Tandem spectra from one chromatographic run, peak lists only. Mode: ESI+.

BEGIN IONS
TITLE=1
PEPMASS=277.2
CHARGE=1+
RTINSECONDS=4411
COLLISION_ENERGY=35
177.2 1
235.1 100
END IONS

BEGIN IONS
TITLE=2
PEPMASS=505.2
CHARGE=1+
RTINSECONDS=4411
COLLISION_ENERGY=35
209.0 21
299.1 39
301.2 19
313.2 18
325.3 20
341.4 24
417.1 24
431.4 46
445.2 47
447.3 51
461.3 25
486.4 29
487.4 100
504.9 30
END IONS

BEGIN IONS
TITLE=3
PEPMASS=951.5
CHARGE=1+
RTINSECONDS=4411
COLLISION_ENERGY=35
333.0 4
335.2 53
347.1 11
416.8 18
458.2 8
465.4 3
467.8 3
475.7 19
476.3 100
501.6 3
531.2 6
589.7 3
890.6 8
930.4 9
END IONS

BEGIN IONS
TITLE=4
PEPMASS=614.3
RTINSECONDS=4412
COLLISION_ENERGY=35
250.9 26
323.2 21
325.5 27
417.5 21
465.5 35
510.4 23
536.2 27
542.1 20
568.4 26
581.4 22
582.4 32
595.5 47
596.4 100
597.2 72
END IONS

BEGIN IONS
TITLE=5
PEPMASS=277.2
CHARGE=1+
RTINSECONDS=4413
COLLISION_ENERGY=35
177.1 1
235.1 100
END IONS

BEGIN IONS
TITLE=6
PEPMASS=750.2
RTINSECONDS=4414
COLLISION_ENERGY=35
293.1 53
337.2 40
353.2 38
415.4 48
530.7 63
589.1 33
592.5 36
649.3 37
671.1 75
689.2 100
694.0 44
710.0 34
714.7 90
731.4 71
END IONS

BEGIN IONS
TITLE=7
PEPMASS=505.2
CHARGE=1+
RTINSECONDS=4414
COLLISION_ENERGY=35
209.3 29
299.0 41
309.3 27
347.4 25
366.8 27
399.1 21
404.6 20
419.3 22
431.2 51
443.0 37
445.4 36
447.3 26
486.2 50
487.2 100
END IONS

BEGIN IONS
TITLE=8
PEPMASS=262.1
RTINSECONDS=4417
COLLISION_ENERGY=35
146.0 13
159.9 3
188.1 2
202.1 29
203.2 12
206.0 100
207.1 3
216.0 1
234.2 1
244.1 2
246.1 5
247.1 61
248.2 3
262.2 6
END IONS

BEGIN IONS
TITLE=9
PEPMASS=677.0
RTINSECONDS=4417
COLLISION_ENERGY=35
365.2 37
383.2 92
453.6 31
474.3 40
479.5 35
505.2 32
530.1 47
557.5 31
585.4 29
619.2 28
644.1 29
658.2 100
658.9 40
660.1 31
END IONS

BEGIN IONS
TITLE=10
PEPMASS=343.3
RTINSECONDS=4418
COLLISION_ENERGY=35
247.2 2
307.2 4
325.2 100
END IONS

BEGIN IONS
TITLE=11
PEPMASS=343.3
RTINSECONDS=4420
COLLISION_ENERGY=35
247.3 1
307.2 3
325.2 100
END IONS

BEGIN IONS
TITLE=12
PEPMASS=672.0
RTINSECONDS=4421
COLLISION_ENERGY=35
271.3 32
317.6 23
357.1 28
368.3 23
457.4 36
481.3 25
491.6 28
539.6 21
565.4 30
597.4 22
625.0 23
635.3 19
653.5 100
654.2 26
END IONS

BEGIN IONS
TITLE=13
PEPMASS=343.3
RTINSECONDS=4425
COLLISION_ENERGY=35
307.3 5
325.2 100
END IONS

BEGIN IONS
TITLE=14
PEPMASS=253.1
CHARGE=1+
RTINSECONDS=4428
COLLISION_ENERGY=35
130.0 7
150.9 100
151.9 87
153.1 7
168.0 8
176.0 10
180.0 10
186.1 9
197.6 6
205.9 13
225.9 18
236.1 49
239.1 28
253.1 50
END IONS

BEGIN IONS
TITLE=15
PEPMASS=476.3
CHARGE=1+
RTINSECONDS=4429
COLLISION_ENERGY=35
335.3 100
458.2 4
END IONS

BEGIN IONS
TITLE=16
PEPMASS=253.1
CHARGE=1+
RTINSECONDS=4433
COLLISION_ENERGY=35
128.9 6
129.9 9
150.8 60
152.0 100
175.9 19
180.0 14
198.1 6
206.1 21
210.0 14
225.4 6
226.3 12
236.1 42
239.1 14
253.0 11
END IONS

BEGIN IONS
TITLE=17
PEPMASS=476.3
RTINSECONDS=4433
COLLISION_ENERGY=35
335.2 100
458.1 6
459.0 1
END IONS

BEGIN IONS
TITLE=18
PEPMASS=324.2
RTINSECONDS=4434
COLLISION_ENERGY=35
212.0 3
268.2 100
306.2 2
END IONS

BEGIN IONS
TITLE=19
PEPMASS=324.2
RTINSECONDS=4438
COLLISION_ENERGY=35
212.0 3
268.1 100
306.2 2
END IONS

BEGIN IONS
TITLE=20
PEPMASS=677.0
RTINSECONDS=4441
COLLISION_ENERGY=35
232.1 36
366.9 86
383.5 33
425.1 31
443.3 50
467.2 68
532.0 32
577.4 90
617.5 100
631.1 89
655.8 39
656.4 36
658.3 82
659.5 45
END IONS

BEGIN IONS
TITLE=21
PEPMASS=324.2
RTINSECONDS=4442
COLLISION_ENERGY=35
212.0 2
268.2 100
306.2 2
END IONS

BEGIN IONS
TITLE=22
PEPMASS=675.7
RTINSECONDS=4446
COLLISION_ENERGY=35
281.3 28
339.0 51
495.3 26
513.2 32
530.9 45
554.4 34
562.6 62
575.4 30
639.0 62
640.0 40
654.1 25
657.3 100
658.2 33
667.4 40
END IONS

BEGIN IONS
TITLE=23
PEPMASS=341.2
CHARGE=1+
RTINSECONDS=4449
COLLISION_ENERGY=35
307.3 4
315.2 1
325.2 100
END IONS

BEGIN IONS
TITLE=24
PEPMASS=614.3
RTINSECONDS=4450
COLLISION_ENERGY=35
367.0 27
509.6 28
524.1 29
525.4 46
530.1 56
532.4 49
543.0 26
569.9 46
575.4 33
578.5 42
584.2 35
595.6 66
596.5 100
597.4 73
END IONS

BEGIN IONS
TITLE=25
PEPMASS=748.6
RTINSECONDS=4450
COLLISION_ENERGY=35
345.4 31
396.4 31
408.5 69
442.9 63
473.4 43
493.6 51
495.3 39
521.6 64
599.0 36
669.5 45
689.7 34
690.4 38
702.4 100
730.6 68
END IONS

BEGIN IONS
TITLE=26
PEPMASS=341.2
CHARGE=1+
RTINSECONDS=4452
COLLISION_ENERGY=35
122.9 1
307.3 4
315.2 1
325.3 100
END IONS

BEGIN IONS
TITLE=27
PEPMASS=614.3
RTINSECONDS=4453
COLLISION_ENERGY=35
278.3 18
362.4 31
382.7 25
386.3 19
482.5 19
484.5 32
506.4 26
537.5 25
548.0 33
554.4 19
563.1 39
567.2 34
595.5 100
596.4 58
END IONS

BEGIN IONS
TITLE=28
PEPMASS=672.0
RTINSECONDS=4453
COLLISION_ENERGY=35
335.4 14
369.3 16
421.4 15
490.7 13
491.5 20
536.7 21
559.4 16
597.4 16
613.2 16
625.7 18
643.0 12
649.5 18
653.6 100
654.6 23
END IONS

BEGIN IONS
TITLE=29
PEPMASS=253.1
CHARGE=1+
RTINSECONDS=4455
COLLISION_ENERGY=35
128.9 14
129.8 20
151.0 92
152.0 79
172.0 9
176.1 25
180.2 16
205.9 42
218.1 22
226.1 29
236.0 100
238.3 15
239.2 37
253.4 28
END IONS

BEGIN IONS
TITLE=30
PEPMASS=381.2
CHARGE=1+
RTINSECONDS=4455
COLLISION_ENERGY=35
209.1 3
237.0 2
293.1 3
308.3 4
321.0 3
321.8 2
323.4 3
328.2 3
335.3 2
346.3 2
353.4 2
363.3 100
364.3 7
372.4 2
END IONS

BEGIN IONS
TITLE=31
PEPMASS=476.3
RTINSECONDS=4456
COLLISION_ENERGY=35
216.1 1
335.3 100
417.6 2
457.6 2
458.3 8
459.3 1
476.5 3
END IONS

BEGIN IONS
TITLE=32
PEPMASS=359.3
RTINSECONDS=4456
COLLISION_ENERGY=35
135.1 3
165.1 3
211.0 4
251.3 24
271.3 9
313.3 5
315.1 6
323.4 8
341.2 100
342.3 7
344.1 17
345.3 4
350.0 4
350.9 4
END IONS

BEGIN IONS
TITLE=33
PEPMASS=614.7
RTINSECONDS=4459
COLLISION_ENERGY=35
253.0 12
327.3 12
421.3 14
483.6 13
519.5 13
541.3 25
567.8 11
571.4 11
574.4 16
579.2 12
580.0 13
591.1 25
596.2 100
597.1 11
END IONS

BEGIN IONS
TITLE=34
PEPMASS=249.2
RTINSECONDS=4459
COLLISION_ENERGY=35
100.9 7
114.9 35
116.9 13
173.0 100
175.1 9
189.2 4
191.1 3
193.2 3
203.1 5
204.8 2
207.1 2
212.9 2
221.0 5
231.1 24
END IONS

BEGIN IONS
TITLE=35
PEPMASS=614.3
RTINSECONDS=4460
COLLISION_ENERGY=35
234.2 24
384.2 28
409.6 22
425.4 24
511.4 33
512.3 36
554.9 34
565.4 41
568.4 40
583.1 35
595.2 100
596.4 88
597.4 39
605.7 30
END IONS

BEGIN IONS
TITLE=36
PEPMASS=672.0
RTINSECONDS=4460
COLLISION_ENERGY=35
311.8 31
353.3 43
480.2 42
511.1 45
560.1 65
575.6 67
583.2 46
608.1 100
611.1 37
625.5 44
635.2 64
651.3 50
653.6 44
662.1 61
END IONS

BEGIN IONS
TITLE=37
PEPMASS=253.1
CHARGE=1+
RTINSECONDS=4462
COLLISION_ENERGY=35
130.0 14
146.0 10
150.9 100
152.0 75
171.9 10
176.0 12
206.0 30
208.0 13
210.1 16
218.1 14
225.9 24
236.0 72
239.1 21
253.1 44
END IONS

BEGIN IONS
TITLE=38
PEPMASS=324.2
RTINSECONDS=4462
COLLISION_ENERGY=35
212.1 3
268.2 100
306.2 2
END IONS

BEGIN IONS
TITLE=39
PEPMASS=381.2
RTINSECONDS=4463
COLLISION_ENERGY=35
237.0 2
277.3 2
293.0 3
307.3 2
308.4 3
311.4 2
321.1 4
323.2 4
324.9 2
335.1 3
339.1 1
346.2 3
363.2 100
364.3 5
END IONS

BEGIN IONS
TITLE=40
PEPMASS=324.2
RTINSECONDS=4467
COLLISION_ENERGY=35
212.0 4
268.2 100
306.1 2
END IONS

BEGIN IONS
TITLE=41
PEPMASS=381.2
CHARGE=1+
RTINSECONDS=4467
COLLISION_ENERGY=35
209.0 2
249.3 2
253.1 1
293.2 1
303.4 1
307.1 4
308.4 5
319.3 1
321.2 4
323.2 5
337.2 2
344.9 2
363.2 100
364.3 3
END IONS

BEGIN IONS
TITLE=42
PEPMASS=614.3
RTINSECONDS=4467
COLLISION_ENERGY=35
277.2 27
310.5 27
337.1 40
424.4 38
468.2 39
522.3 30
554.1 33
556.4 27
561.1 27
568.3 34
578.2 34
583.2 29
595.6 100
596.3 65
END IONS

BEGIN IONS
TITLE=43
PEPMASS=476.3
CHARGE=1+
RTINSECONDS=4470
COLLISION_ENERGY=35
243.2 2
244.2 2
261.5 2
262.4 4
304.5 2
335.3 31
336.2 80
379.4 2
403.3 4
415.2 3
416.2 11
419.0 2
458.4 31
459.2 100
END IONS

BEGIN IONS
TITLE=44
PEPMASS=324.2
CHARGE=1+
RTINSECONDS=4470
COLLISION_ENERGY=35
212.1 3
268.2 100
306.1 2
END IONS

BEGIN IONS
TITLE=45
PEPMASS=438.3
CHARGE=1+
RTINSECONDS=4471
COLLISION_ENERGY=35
283.1 1
297.3 55
312.2 1
347.9 2
349.3 2
356.7 1
363.1 1
377.0 4
392.3 3
393.6 1
402.1 2
420.1 100
421.1 3
422.6 2
END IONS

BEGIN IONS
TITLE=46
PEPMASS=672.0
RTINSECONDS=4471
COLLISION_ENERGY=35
312.2 97
347.1 45
453.7 43
491.1 67
567.3 65
597.5 83
598.3 50
610.7 54
613.2 59
635.7 100
640.9 51
652.0 45
653.3 82
654.0 96
END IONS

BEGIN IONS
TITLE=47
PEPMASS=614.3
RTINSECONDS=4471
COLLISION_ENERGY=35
239.1 32
305.2 42
323.1 52
349.4 44
415.3 36
442.8 36
475.9 66
514.4 45
542.2 48
560.9 44
567.9 37
586.6 53
596.1 100
597.2 53
END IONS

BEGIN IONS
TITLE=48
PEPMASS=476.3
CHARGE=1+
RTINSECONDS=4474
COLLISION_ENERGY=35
243.3 2
244.3 2
261.2 4
262.3 3
305.3 1
335.3 75
336.3 53
415.2 11
416.3 6
431.3 1
433.0 2
434.3 2
458.2 100
459.2 73
END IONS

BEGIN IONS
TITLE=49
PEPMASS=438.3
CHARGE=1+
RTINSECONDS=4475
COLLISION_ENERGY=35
297.3 46
323.3 2
338.1 2
341.0 2
343.3 2
347.7 2
348.4 4
377.2 2
379.0 2
391.7 3
399.2 1
420.1 100
421.4 3
429.2 2
END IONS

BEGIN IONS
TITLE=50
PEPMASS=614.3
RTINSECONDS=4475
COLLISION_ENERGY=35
295.2 16
409.3 21
455.3 22
495.0 18
500.4 16
516.5 22
535.7 24
550.3 17
553.6 20
567.9 45
569.8 31
596.2 100
597.1 16
608.9 32
END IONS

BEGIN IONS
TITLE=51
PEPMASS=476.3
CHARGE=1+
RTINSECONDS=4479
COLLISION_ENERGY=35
243.2 3
261.2 6
304.3 3
335.4 73
415.2 10
433.3 2
458.2 100
END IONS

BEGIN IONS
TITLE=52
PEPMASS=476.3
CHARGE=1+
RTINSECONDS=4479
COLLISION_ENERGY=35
243.4 2
244.2 2
261.2 5
262.3 3
304.6 1
305.5 2
318.3 1
335.3 54
336.3 61
415.2 6
416.3 10
458.2 52
459.2 100
END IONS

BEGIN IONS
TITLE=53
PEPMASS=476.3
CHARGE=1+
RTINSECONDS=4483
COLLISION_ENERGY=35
243.2 2
261.2 6
304.4 2
317.3 1
335.3 78
415.1 10
433.3 1
458.2 100
END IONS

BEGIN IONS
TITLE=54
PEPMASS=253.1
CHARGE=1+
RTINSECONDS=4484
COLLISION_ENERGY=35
150.9 100
151.9 84
176.1 22
198.1 15
206.1 24
208.1 11
210.1 18
212.2 12
218.1 31
224.3 10
226.2 21
236.1 92
239.1 16
253.1 40
END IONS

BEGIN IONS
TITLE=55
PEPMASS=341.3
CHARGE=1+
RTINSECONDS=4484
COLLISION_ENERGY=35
247.2 2
307.2 4
325.2 100
END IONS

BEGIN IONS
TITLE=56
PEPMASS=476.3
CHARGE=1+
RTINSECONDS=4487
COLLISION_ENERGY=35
243.3 3
261.2 5
304.3 2
335.3 69
415.3 10
433.2 1
458.2 100
END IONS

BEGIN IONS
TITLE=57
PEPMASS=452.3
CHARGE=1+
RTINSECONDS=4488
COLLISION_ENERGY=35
311.2 100
317.3 2
397.4 1
434.4 6
END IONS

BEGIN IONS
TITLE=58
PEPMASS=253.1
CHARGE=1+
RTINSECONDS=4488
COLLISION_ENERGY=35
128.9 13
151.0 78
152.0 99
172.1 12
176.1 22
179.9 12
197.9 13
206.0 38
210.0 16
218.1 22
226.0 34
236.0 100
238.9 44
253.0 66
END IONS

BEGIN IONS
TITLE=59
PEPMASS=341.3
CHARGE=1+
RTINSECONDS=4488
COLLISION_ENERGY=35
307.1 3
325.2 100
END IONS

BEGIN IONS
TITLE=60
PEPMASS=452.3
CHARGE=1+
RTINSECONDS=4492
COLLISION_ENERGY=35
311.2 100
434.2 5
END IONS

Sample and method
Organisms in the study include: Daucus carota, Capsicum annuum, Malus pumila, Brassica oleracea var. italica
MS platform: LTQ-FT (Thermo Fisher Scientific)
Run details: isolate: KDRI2022_SE62_KP011; tissue: peeled fruit; organism: Citrus sinensis
Dataset: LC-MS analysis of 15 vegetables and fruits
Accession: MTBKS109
